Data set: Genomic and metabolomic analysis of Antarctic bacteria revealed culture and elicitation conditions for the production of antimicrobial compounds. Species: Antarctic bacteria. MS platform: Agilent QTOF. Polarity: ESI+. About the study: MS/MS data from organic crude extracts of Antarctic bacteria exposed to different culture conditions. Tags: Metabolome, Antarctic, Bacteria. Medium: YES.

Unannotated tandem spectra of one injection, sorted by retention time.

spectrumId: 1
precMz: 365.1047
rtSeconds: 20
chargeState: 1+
peakList:
  70.984: 51
  71.950: 41
  121.922: 51
  124.093: 85
  131.027: 100

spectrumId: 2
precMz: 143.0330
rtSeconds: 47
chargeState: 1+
peakList:
  50.005: 22
  51.012: 100
  52.020: 4
  52.991: 8
  55.923: 9
  56.954: 5
  61.998: 10
  63.009: 13
  64.004: 8
  64.015: 5
  65.025: 12
  67.006: 3
  68.035: 7
  70.982: 4
  71.983: 9
  74.000: 34
  75.008: 19
  76.000: 5
  76.013: 9
  84.993: 9
  85.995: 5
  87.889: 3
  89.018: 11
  91.033: 10
  97.994: 5

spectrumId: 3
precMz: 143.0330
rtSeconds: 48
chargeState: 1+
peakList:
  50.004: 55
  51.012: 100
  52.008: 49
  52.991: 58
  55.921: 10
  59.919: 9
  62.001: 6
  63.009: 30
  64.003: 5
  65.026: 37
  68.982: 11
  70.981: 10
  73.998: 96
  75.010: 17
  76.002: 20
  76.016: 21
  89.018: 16
  91.035: 18
  115.027: 35

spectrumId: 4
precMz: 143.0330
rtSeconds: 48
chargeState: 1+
peakList:
  50.006: 45
  51.012: 100
  52.010: 10
  52.019: 27
  52.991: 39
  55.005: 30
  55.923: 14
  62.000: 25
  63.011: 65
  64.003: 23
  74.001: 31
  75.006: 10
  89.021: 35
  91.032: 4
  102.024: 18
  103.032: 37
  115.033: 5
  141.025: 12

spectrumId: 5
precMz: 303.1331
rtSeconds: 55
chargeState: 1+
peakList:
  52.010: 5
  54.026: 8
  56.931: 6
  61.019: 5
  78.021: 3
  92.033: 4
  96.994: 5
  113.021: 5
  115.035: 100
  116.039: 18
  127.035: 9
  128.006: 3
  128.030: 6
  140.027: 49
  141.028: 10
  141.045: 3
  142.039: 5
  151.025: 5
  152.032: 5
  154.038: 19
  155.048: 9
  166.037: 5
  167.044: 12
  168.046: 5
  169.050: 13
  178.038: 7
  181.050: 4
  182.052: 4
  192.033: 4
  193.045: 26
  194.053: 3
  195.061: 24
  205.042: 9
  206.051: 11
  207.053: 7
  218.045: 5

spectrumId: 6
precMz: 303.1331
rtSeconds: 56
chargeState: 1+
peakList:
  61.017: 8
  63.012: 5
  65.014: 3
  67.038: 4
  81.028: 4
  103.033: 4
  109.008: 2
  113.015: 5
  115.031: 100
  116.032: 6
  127.029: 7
  128.020: 4
  139.024: 3
  140.020: 34
  141.025: 17
  142.037: 7
  143.046: 5
  145.948: 5
  154.035: 5
  155.020: 2
  166.017: 10
  166.031: 9
  167.022: 9
  167.037: 7
  168.038: 12
  169.042: 10
  176.032: 3
  180.032: 3
  182.048: 4
  193.035: 10
  194.038: 4
  195.050: 14
  196.060: 4
  205.034: 9
  206.041: 5
  219.045: 2

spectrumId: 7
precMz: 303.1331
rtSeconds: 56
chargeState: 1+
peakList:
  61.012: 7
  77.018: 5
  84.991: 6
  89.019: 8
  103.029: 5
  105.021: 4
  113.012: 4
  114.023: 4
  115.028: 100
  116.031: 22
  117.023: 7
  127.024: 11
  140.016: 46
  141.021: 5
  141.035: 7
  142.030: 11
  154.029: 15
  155.036: 6
  166.010: 5
  167.021: 13
  167.035: 10
  168.026: 13
  168.037: 9
  169.042: 10
  180.043: 3
  181.035: 4
  182.045: 4
  193.027: 9
  194.035: 7
  195.049: 19
  196.052: 7
  205.031: 8
  206.035: 13
  207.042: 8
  218.030: 3
  219.040: 7

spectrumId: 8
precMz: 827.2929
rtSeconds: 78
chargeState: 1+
peakList:
  225.106: 15
  255.106: 13
  283.141: 14
  287.138: 13
  327.131: 20
  463.205: 13
  523.227: 19
  536.238: 18
  537.243: 15
  560.247: 14
  582.240: 18
  595.251: 100
  596.260: 86
  597.266: 21
  608.235: 18
  623.262: 30
  624.262: 13
  637.277: 36
  654.266: 20
  655.272: 43
  656.277: 20
  674.238: 16
  675.248: 18
  677.235: 41
  678.236: 33
  679.253: 29
  680.212: 13
  682.229: 17
  695.242: 62
  696.256: 16
  697.257: 21
  709.258: 19
  723.278: 13
  753.280: 13
  755.258: 14
  827.286: 27

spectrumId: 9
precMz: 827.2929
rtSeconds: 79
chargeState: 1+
peakList:
  327.128: 16
  431.216: 11
  434.219: 11
  467.159: 13
  487.229: 11
  523.233: 22
  524.232: 12
  536.238: 22
  537.238: 14
  549.238: 15
  550.249: 11
  583.252: 13
  592.235: 12
  594.237: 14
  595.251: 100
  596.255: 59
  608.243: 12
  619.223: 16
  623.257: 15
  637.271: 29
  638.279: 20
  640.250: 12
  655.270: 31
  656.274: 17
  667.244: 14
  675.273: 15
  677.229: 26
  678.241: 26
  679.261: 14
  681.235: 17
  695.235: 15
  696.241: 15
  711.228: 12
  739.235: 12
  739.268: 16
  753.270: 18

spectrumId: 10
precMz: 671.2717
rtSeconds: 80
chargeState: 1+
peakList:
  196.050: 48
  197.058: 84
  210.062: 41
  224.067: 33
  255.046: 31
  269.059: 53
  274.062: 36
  282.069: 37
  293.052: 32
  312.075: 56
  374.092: 37
  407.122: 35
  420.087: 51
  451.103: 32
  461.120: 35
  464.098: 34
  465.114: 81
  466.124: 34
  477.114: 78
  479.086: 50
  479.125: 34
  491.126: 36
  492.110: 35
  493.111: 100
  509.097: 47
  510.101: 37
  525.124: 38
  535.112: 61
  538.084: 33
  551.102: 69
  552.108: 70
  553.106: 48
  583.110: 32
  609.123: 53
  611.098: 84
  612.106: 45

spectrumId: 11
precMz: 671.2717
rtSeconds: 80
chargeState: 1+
peakList:
  197.060: 88
  198.061: 43
  209.057: 47
  211.073: 43
  239.062: 49
  256.061: 50
  269.061: 52
  271.078: 45
  285.047: 57
  311.065: 40
  352.081: 51
  392.104: 44
  444.076: 58
  465.125: 73
  466.120: 79
  479.091: 54
  480.126: 60
  490.117: 48
  492.133: 44
  493.106: 85
  510.107: 44
  523.099: 70
  524.112: 83
  525.115: 52
  549.125: 73
  549.149: 51
  550.120: 67
  551.093: 57
  551.128: 65
  552.108: 100
  554.116: 56
  565.106: 44
  593.089: 53
  609.117: 44
  611.101: 98
  612.109: 86

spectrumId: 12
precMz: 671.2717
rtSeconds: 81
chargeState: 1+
peakList:
  68.036: 43
  197.067: 42
  211.072: 39
  224.085: 59
  343.092: 44
  372.102: 52
  400.087: 44
  407.144: 49
  430.082: 56
  465.137: 65
  465.153: 49
  466.141: 63
  477.129: 49
  478.103: 48
  479.137: 52
  490.145: 35
  491.151: 46
  493.126: 100
  509.120: 53
  509.153: 53
  511.130: 46
  523.128: 44
  524.130: 43
  525.142: 85
  534.126: 36
  535.129: 54
  537.111: 34
  538.111: 57
  549.134: 62
  550.152: 56
  551.126: 86
  552.128: 87
  566.137: 50
  567.140: 35
  611.135: 69
  612.131: 50

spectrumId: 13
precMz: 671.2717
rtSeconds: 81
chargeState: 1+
peakList:
  131.006: 42
  148.059: 51
  197.085: 100
  223.092: 35
  237.082: 72
  252.056: 42
  268.047: 36
  269.100: 42
  270.101: 57
  281.092: 44
  283.064: 41
  293.099: 43
  302.127: 44
  311.093: 43
  329.111: 45
  386.133: 34
  405.158: 56
  418.167: 68
  419.168: 39
  452.164: 44
  465.173: 88
  466.187: 36
  467.181: 43
  477.160: 39
  479.151: 38
  480.175: 52
  493.160: 92
  509.155: 84
  535.171: 52
  550.205: 36
  551.158: 84
  552.165: 59
  553.173: 34
  556.191: 35
  565.175: 34
  611.179: 81

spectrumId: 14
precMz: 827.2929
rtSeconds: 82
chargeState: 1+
peakList:
  269.123: 16
  464.211: 7
  523.229: 10
  536.240: 22
  537.235: 15
  581.236: 15
  582.238: 8
  583.248: 8
  594.223: 11
  594.246: 9
  595.253: 100
  596.255: 80
  597.259: 19
  623.270: 15
  637.276: 7
  654.266: 13
  655.279: 31
  656.276: 10
  663.204: 7
  663.230: 7
  667.248: 7
  677.239: 14
  678.239: 13
  679.238: 12
  681.227: 10
  681.273: 10
  695.245: 20
  696.246: 12
  696.268: 7
  697.253: 7
  708.250: 8
  737.250: 11
  754.251: 8
  755.255: 7
  768.268: 7
  827.286: 28

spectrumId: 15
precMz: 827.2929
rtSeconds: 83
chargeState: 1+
peakList:
  94.065: 7
  283.148: 7
  413.154: 7
  523.229: 9
  536.246: 19
  537.246: 7
  564.236: 6
  581.237: 9
  582.244: 7
  593.229: 7
  595.253: 100
  596.257: 49
  597.257: 13
  609.269: 9
  623.277: 6
  637.282: 14
  654.276: 12
  655.248: 9
  655.277: 11
  656.265: 12
  661.231: 7
  677.227: 8
  681.247: 8
  683.239: 7
  692.257: 7
  695.262: 16
  696.246: 9
  696.276: 7
  697.247: 11
  733.237: 7
  739.243: 7
  740.259: 7
  751.259: 6
  753.283: 7
  768.276: 9
  827.294: 12

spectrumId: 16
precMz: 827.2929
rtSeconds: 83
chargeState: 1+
peakList:
  290.070: 10
  293.121: 10
  329.147: 14
  358.151: 12
  420.184: 10
  536.242: 14
  537.242: 12
  574.182: 10
  581.234: 17
  582.235: 13
  593.239: 13
  594.237: 12
  595.254: 100
  596.259: 82
  597.259: 13
  608.227: 13
  609.253: 14
  611.319: 9
  623.263: 15
  636.249: 9
  654.263: 13
  655.270: 32
  656.281: 8
  677.240: 23
  678.245: 15
  680.222: 10
  681.234: 9
  692.261: 12
  693.265: 9
  695.245: 24
  696.249: 14
  697.264: 8
  737.246: 10
  753.273: 13
  768.269: 9
  827.283: 29

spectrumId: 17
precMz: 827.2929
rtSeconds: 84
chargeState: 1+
peakList:
  122.091: 14
  169.070: 12
  173.019: 10
  269.124: 18
  329.146: 12
  414.115: 10
  491.236: 10
  523.216: 14
  535.227: 19
  536.240: 18
  537.244: 28
  551.241: 10
  569.180: 13
  581.246: 16
  582.242: 12
  595.254: 100
  596.255: 75
  597.252: 16
  609.254: 12
  623.257: 31
  624.266: 13
  637.290: 11
  654.279: 10
  655.269: 35
  663.223: 10
  677.234: 21
  678.223: 17
  681.254: 11
  682.277: 10
  691.251: 13
  695.249: 24
  709.249: 14
  754.263: 11
  768.267: 12
  769.275: 14
  827.286: 43

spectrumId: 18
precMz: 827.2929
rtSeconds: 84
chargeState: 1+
peakList:
  211.116: 13
  225.134: 12
  256.112: 19
  267.170: 11
  269.128: 15
  463.208: 11
  525.163: 11
  536.233: 28
  537.245: 33
  546.189: 15
  564.265: 13
  581.235: 20
  582.238: 12
  595.251: 100
  596.255: 58
  597.252: 23
  608.237: 13
  609.272: 14
  618.216: 18
  623.258: 28
  650.241: 16
  654.262: 18
  655.257: 20
  655.278: 17
  656.277: 17
  664.208: 13
  667.249: 15
  678.226: 20
  681.233: 15
  682.225: 13
  692.262: 15
  695.235: 21
  695.285: 18
  696.252: 19
  725.263: 16
  827.290: 27

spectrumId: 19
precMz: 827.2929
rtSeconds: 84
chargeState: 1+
peakList:
  91.050: 17
  213.129: 16
  222.111: 16
  224.131: 15
  268.121: 17
  441.171: 18
  444.190: 14
  460.173: 16
  477.219: 18
  536.238: 36
  537.248: 19
  561.246: 17
  578.257: 15
  595.250: 100
  596.250: 36
  597.244: 16
  597.269: 15
  603.197: 16
  608.250: 16
  623.263: 19
  624.269: 18
  640.250: 15
  655.274: 42
  659.243: 16
  665.222: 17
  667.254: 20
  676.216: 15
  677.237: 18
  679.265: 16
  681.253: 16
  691.260: 18
  725.247: 15
  736.245: 15
  751.273: 15
  767.262: 25
  827.285: 16

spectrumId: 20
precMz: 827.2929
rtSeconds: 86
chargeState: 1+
peakList:
  164.089: 8
  166.090: 8
  269.128: 11
  302.164: 12
  523.230: 12
  536.245: 8
  537.240: 15
  551.250: 8
  564.257: 10
  581.224: 14
  581.248: 18
  593.235: 10
  594.244: 10
  595.256: 100
  596.262: 61
  597.255: 19
  623.264: 15
  624.255: 12
  624.280: 10
  654.249: 8
  655.274: 31
  656.280: 10
  661.235: 13
  662.226: 10
  681.267: 11
  695.248: 21
  696.250: 14
  705.237: 8
  709.253: 12
  736.258: 9
  751.282: 10
  752.293: 10
  767.278: 8
  768.269: 22
  769.266: 11
  827.285: 36

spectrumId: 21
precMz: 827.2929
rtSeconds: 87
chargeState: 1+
peakList:
  211.092: 11
  277.028: 9
  371.109: 10
  522.171: 9
  534.168: 10
  536.177: 24
  537.192: 9
  538.197: 9
  550.186: 9
  581.172: 14
  582.182: 9
  593.177: 10
  595.187: 100
  596.192: 33
  597.196: 19
  608.155: 9
  623.181: 12
  641.189: 15
  654.193: 9
  655.196: 28
  656.191: 12
  662.158: 11
  678.161: 9
  679.185: 11
  682.207: 10
  689.821: 8
  695.174: 25
  696.168: 10
  697.184: 15
  709.181: 14
  751.173: 9
  751.203: 10
  754.163: 9
  768.181: 16
  769.186: 13
  769.209: 12

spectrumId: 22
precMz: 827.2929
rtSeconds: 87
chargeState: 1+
peakList:
  178.082: 14
  196.094: 11
  237.139: 12
  352.108: 12
  359.154: 11
  409.148: 10
  477.213: 10
  535.258: 16
  536.238: 27
  537.260: 12
  581.230: 20
  595.250: 100
  596.256: 57
  604.214: 10
  608.245: 13
  623.261: 25
  624.261: 14
  654.264: 23
  655.272: 22
  662.241: 13
  662.262: 12
  667.249: 19
  668.186: 16
  668.217: 11
  681.247: 12
  695.253: 27
  696.240: 16
  709.264: 21
  724.262: 11
  737.246: 12
  751.260: 13
  753.285: 14
  754.255: 13
  768.271: 23
  809.266: 15
  827.292: 33

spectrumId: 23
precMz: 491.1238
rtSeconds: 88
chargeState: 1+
peakList:
  65.019: 25
  77.019: 47
  91.030: 34
  105.005: 100
  155.028: 28
  215.028: 34
  241.025: 92
  242.026: 48
  253.019: 23
  254.024: 51
  255.029: 66
  256.032: 24
  266.013: 48
  272.000: 41
  279.019: 27
  280.018: 28
  281.031: 28
  282.005: 25
  293.034: 30
  298.007: 27
  299.000: 28
  300.012: 33
  302.022: 26
  316.021: 31
  322.997: 23
  343.032: 83
  344.038: 79
  353.022: 34
  355.030: 88
  356.035: 55
  387.017: 44
  388.023: 29
  389.022: 55
  399.012: 50
  433.005: 38
  434.008: 25

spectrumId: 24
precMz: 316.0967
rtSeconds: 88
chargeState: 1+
peakList:
  65.019: 6
  75.002: 9
  77.018: 100
  78.022: 12
  89.017: 17
  90.024: 9
  101.012: 8
  102.022: 10
  103.027: 21
  105.010: 8
  115.024: 44
  116.017: 6
  116.031: 9
  117.025: 16
  129.023: 21
  130.030: 25
  131.029: 9
  139.018: 7
  142.027: 50
  143.035: 57
  144.038: 10
  151.016: 17
  152.011: 6
  154.023: 42
  165.024: 6
  166.020: 6
  176.014: 23
  189.014: 8
  214.018: 8
  215.026: 20
  219.035: 9
  228.014: 6
  229.023: 13
  240.018: 25
  241.022: 18
  242.031: 6

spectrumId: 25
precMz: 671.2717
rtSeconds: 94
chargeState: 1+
peakList:
  403.192: 23
  450.204: 22
  451.211: 49
  452.211: 25
  463.213: 49
  464.215: 54
  465.220: 39
  476.218: 28
  477.232: 26
  478.226: 34
  480.212: 30
  509.214: 77
  510.223: 31
  511.222: 26
  522.228: 63
  523.233: 89
  524.233: 39
  525.235: 34
  535.231: 92
  536.240: 60
  537.242: 29
  538.257: 28
  539.223: 100
  540.229: 46
  552.235: 36
  553.246: 91
  554.249: 34
  581.237: 98
  582.245: 61
  583.252: 56
  595.252: 24
  597.237: 22
  611.243: 50
  612.260: 43
  613.259: 24
  641.248: 21

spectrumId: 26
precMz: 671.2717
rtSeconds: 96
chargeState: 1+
peakList:
  451.210: 28
  452.216: 15
  463.210: 27
  464.218: 29
  465.225: 29
  466.226: 24
  476.222: 19
  479.206: 21
  480.210: 46
  493.226: 24
  494.222: 16
  509.217: 34
  510.212: 17
  511.233: 21
  522.228: 44
  523.230: 95
  524.243: 53
  525.241: 20
  535.237: 60
  536.235: 48
  537.240: 40
  538.249: 30
  539.224: 43
  540.228: 51
  553.244: 100
  554.247: 27
  581.233: 60
  582.243: 43
  583.253: 38
  584.252: 14
  595.254: 22
  596.256: 18
  611.243: 18
  612.254: 40
  613.245: 15
  613.263: 14

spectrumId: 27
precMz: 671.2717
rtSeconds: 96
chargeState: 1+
peakList:
  404.193: 15
  405.205: 21
  421.200: 15
  451.206: 22
  463.210: 24
  464.215: 53
  465.226: 22
  476.221: 17
  477.226: 30
  478.228: 25
  479.218: 23
  480.213: 39
  493.219: 27
  494.227: 18
  509.214: 36
  510.223: 16
  511.222: 21
  522.223: 55
  523.236: 91
  524.241: 69
  535.230: 100
  536.235: 22
  537.246: 63
  538.245: 19
  539.224: 94
  540.233: 30
  552.235: 20
  553.240: 92
  554.237: 45
  581.239: 51
  582.247: 51
  583.256: 30
  595.251: 39
  596.254: 21
  611.251: 29
  612.253: 25

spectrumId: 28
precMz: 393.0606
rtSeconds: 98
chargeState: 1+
peakList:
  77.038: 13
  89.037: 6
  101.037: 6
  105.033: 8
  113.037: 3
  114.040: 3
  115.053: 5
  129.035: 2
  141.032: 4
  143.048: 2
  157.024: 3
  163.053: 3
  168.060: 3
  176.056: 3
  178.076: 2
  187.054: 5
  188.061: 11
  189.069: 100
  190.072: 12
  200.057: 10
  202.071: 4
  208.086: 2
  217.062: 11
  218.066: 3
  221.066: 3
  232.087: 3
  246.069: 2
  273.058: 2
  279.095: 2

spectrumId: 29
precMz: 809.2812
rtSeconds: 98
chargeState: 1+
peakList:
  86.095: 5
  143.114: 3
  172.013: 4
  200.035: 3
  325.118: 4
  393.058: 3
  447.213: 5
  484.180: 6
  489.983: 5
  506.185: 3
  574.280: 3
  587.239: 5
  588.244: 5
  606.214: 4
  632.227: 6
  632.252: 6
  633.264: 4
  646.252: 5
  647.261: 9
  653.267: 3
  674.212: 3
  690.223: 9
  691.251: 61
  692.256: 29
  693.257: 10
  705.266: 8
  706.258: 6
  706.289: 5
  731.242: 3
  749.253: 5
  750.265: 100
  751.263: 50
  752.269: 17
  753.270: 6
  792.260: 4
  809.277: 57

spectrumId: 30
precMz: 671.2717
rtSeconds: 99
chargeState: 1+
peakList:
  181.076: 10
  316.133: 9
  437.190: 11
  467.205: 9
  477.222: 14
  479.206: 13
  480.214: 30
  481.225: 18
  493.225: 11
  494.229: 9
  495.231: 14
  497.214: 8
  509.217: 8
  523.231: 14
  524.212: 10
  524.235: 9
  525.206: 12
  526.209: 9
  535.235: 12
  536.223: 15
  537.210: 10
  537.244: 13
  538.218: 10
  538.240: 8
  539.225: 100
  540.230: 53
  541.225: 9
  553.249: 25
  554.241: 18
  581.227: 10
  582.241: 11
  597.239: 18
  598.236: 20
  599.231: 8
  611.249: 15
  612.253: 16

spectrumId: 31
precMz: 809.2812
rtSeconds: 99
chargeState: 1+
peakList:
  221.116: 3
  266.121: 3
  286.145: 4
  376.125: 9
  397.159: 4
  423.142: 5
  461.192: 4
  512.146: 4
  538.167: 4
  571.199: 4
  572.200: 3
  573.216: 4
  583.226: 5
  589.259: 4
  602.242: 4
  603.233: 4
  632.232: 8
  633.246: 8
  634.247: 5
  646.237: 6
  646.266: 6
  646.974: 4
  647.245: 8
  647.273: 5
  691.250: 56
  692.250: 19
  693.261: 5
  705.270: 21
  706.265: 16
  707.286: 5
  749.247: 12
  750.265: 100
  751.266: 32
  752.269: 13
  791.269: 4
  809.276: 60

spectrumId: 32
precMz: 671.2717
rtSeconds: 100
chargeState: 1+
peakList:
  147.083: 7
  308.148: 5
  314.131: 5
  347.158: 5
  421.194: 7
  463.209: 6
  466.197: 5
  477.227: 6
  478.227: 7
  479.202: 7
  480.213: 22
  481.221: 13
  493.209: 7
  494.224: 8
  495.237: 6
  514.216: 6
  524.198: 6
  525.211: 6
  527.225: 7
  535.232: 5
  537.212: 10
  537.243: 10
  538.218: 13
  538.255: 6
  539.228: 100
  540.230: 37
  541.228: 12
  553.247: 23
  554.246: 12
  567.249: 6
  570.240: 7
  597.226: 22
  598.232: 23
  599.238: 9
  612.261: 11
  613.254: 6

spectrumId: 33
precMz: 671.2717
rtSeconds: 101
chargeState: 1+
peakList:
  203.074: 5
  217.085: 6
  229.092: 8
  284.143: 6
  298.132: 6
  301.044: 5
  419.184: 8
  461.177: 5
  465.187: 11
  477.220: 5
  478.238: 7
  479.202: 7
  480.213: 41
  481.229: 5
  494.226: 7
  507.204: 7
  510.178: 5
  525.207: 13
  527.225: 6
  535.251: 8
  537.238: 12
  538.209: 16
  538.242: 7
  539.227: 100
  540.232: 43
  552.234: 17
  553.234: 22
  554.250: 11
  567.263: 8
  596.242: 5
  597.237: 27
  598.237: 26
  611.238: 12
  612.257: 12
  613.277: 7
  671.271: 7

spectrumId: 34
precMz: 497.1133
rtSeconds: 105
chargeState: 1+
peakList:
  77.039: 38
  84.079: 2
  105.033: 36
  113.035: 4
  115.057: 3
  125.037: 3
  129.033: 2
  140.046: 2
  163.051: 2
  167.060: 3
  168.069: 5
  169.076: 52
  170.077: 4
  188.058: 5
  189.069: 100
  190.073: 23
  201.066: 3
  202.074: 2
  217.063: 70
  218.068: 12
  245.058: 12
  246.059: 4
  273.051: 14
  274.057: 3
  285.093: 3
  301.048: 3
  329.040: 4
  340.101: 2

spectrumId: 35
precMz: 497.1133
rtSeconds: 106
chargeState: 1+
peakList:
  51.022: 4
  77.039: 31
  101.035: 2
  105.034: 49
  106.037: 4
  115.050: 4
  153.033: 3
  154.064: 3
  168.066: 16
  169.075: 47
  170.076: 5
  188.061: 6
  189.070: 100
  190.073: 15
  201.068: 5
  202.071: 4
  217.063: 79
  218.067: 11
  229.062: 3
  245.057: 8
  273.054: 24
  274.055: 4
  329.040: 3

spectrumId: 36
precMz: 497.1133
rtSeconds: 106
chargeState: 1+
peakList:
  59.049: 4
  75.021: 2
  77.038: 23
  78.041: 4
  105.032: 64
  106.036: 5
  113.038: 4
  115.053: 8
  141.032: 2
  142.060: 7
  168.064: 4
  169.074: 46
  170.081: 6
  188.064: 2
  189.070: 100
  190.071: 13
  201.068: 6
  216.055: 2
  217.063: 77
  218.065: 7
  233.058: 2
  245.061: 23
  246.058: 5
  273.052: 9
  274.053: 4
  302.050: 2
  307.083: 2
  329.041: 7
  330.047: 3
  349.058: 2
  368.120: 2
  410.096: 2

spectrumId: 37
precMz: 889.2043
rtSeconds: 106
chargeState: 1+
peakList:
  585.138: 16
  598.148: 10
  599.144: 9
  600.156: 10
  601.154: 8
  602.145: 9
  645.162: 10
  657.172: 37
  658.173: 25
  659.169: 40
  660.162: 15
  661.160: 28
  669.079: 8
  669.125: 9
  697.142: 9
  698.147: 20
  699.147: 15
  702.141: 13
  717.198: 10
  726.116: 9
  727.128: 8
  730.160: 10
  739.133: 18
  743.129: 9
  757.158: 100
  758.158: 56
  759.157: 84
  760.161: 34
  761.156: 28
  799.162: 10
  815.160: 19
  816.175: 35
  817.167: 26
  818.160: 22
  830.178: 18
  831.168: 29

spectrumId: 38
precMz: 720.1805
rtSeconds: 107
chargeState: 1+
peakList:
  483.114: 3
  484.123: 4
  530.129: 4
  542.133: 5
  543.140: 40
  544.140: 15
  545.141: 2
  589.141: 3
  601.147: 10
  602.152: 100
  603.154: 40
  604.155: 6
  661.165: 17
  662.166: 5

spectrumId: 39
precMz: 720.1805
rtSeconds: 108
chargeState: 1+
peakList:
  483.114: 2
  484.123: 3
  529.127: 6
  542.133: 8
  543.141: 48
  544.141: 11
  589.141: 3
  600.149: 3
  601.144: 6
  602.153: 100
  603.154: 40
  604.139: 5
  604.162: 3
  661.166: 17
  662.167: 6
  663.178: 2

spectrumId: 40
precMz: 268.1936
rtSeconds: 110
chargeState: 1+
peakList:
  51.023: 38
  53.037: 12
  65.038: 63
  66.046: 79
  68.047: 21
  77.039: 74
  79.054: 20
  80.049: 86
  90.028: 12
  91.052: 34
  93.058: 23
  104.048: 15
  106.064: 12
  107.060: 85
  108.064: 14
  114.037: 13
  115.056: 24
  116.059: 13
  117.057: 38
  118.065: 64
  119.067: 29
  128.061: 40
  129.067: 30
  130.064: 24
  131.068: 13
  139.052: 24
  141.069: 10
  154.062: 10
  166.064: 51
  167.072: 100
  168.079: 84
  169.085: 33
  181.081: 15
  182.092: 16
  183.094: 24
  265.070: 10
